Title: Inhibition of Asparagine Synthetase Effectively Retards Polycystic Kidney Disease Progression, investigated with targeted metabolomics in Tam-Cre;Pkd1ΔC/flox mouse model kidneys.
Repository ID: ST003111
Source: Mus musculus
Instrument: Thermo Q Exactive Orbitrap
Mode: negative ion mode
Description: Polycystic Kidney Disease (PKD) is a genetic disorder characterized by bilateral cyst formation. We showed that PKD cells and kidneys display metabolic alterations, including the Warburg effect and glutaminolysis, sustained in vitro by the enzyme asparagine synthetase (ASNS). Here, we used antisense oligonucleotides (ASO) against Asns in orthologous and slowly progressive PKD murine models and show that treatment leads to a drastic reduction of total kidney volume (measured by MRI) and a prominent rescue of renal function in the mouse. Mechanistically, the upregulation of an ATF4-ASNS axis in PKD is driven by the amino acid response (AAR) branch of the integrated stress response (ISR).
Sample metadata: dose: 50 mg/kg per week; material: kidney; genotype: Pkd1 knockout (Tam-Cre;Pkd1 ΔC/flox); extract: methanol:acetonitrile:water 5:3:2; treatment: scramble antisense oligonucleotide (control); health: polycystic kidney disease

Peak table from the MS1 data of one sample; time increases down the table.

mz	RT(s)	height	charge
342.173	140	1.7e5	-
413.166	140	1.3e5	-
299.259	140	1.3e5	-
367.161	140	1.1e5	-
66.010	140	1.1e5	-
393.296	140	8.9e4	-
187.098	140	8.6e4	-
277.184	140	7.2e4	-
99.926	140	6.2e5	-
541.375	140	1.8e5	-
492.362	140	1.8e5	-
256.236	140	1.1e5	-
100.926	140	1.0e5	-
216.857	140	9.5e4	-
419.320	140	9.1e4	-
341.196	140	8.4e4	-
224.174	140	7.9e4	-
565.466	140	2.6e5	-
160.937	140	2.2e5	-
368.193	140	1.5e5	-
247.170	140	1.5e5	-
343.995	140	1.2e5	-
872.182	140	8.2e4	-
319.228	141	8.4e4	-
199.170	141	2.2e5	-
97.947	141	2.0e5	-
897.204	141	1.5e5	-
487.206	141	1.5e5	-
401.141	141	1.2e5	-
217.072	141	1.2e5	-
224.032	141	8.0e4	-
98.059	141	7.9e4	-
107.923	141	4.7e5	-
166.040	141	2.4e5	-
149.010	141	1.8e5	-
136.863	141	1.6e5	-
167.038	141	1.5e5	-
71.014	141	7.1e4	-
223.170	141	4.8e5	-
553.466	141	2.1e5	-
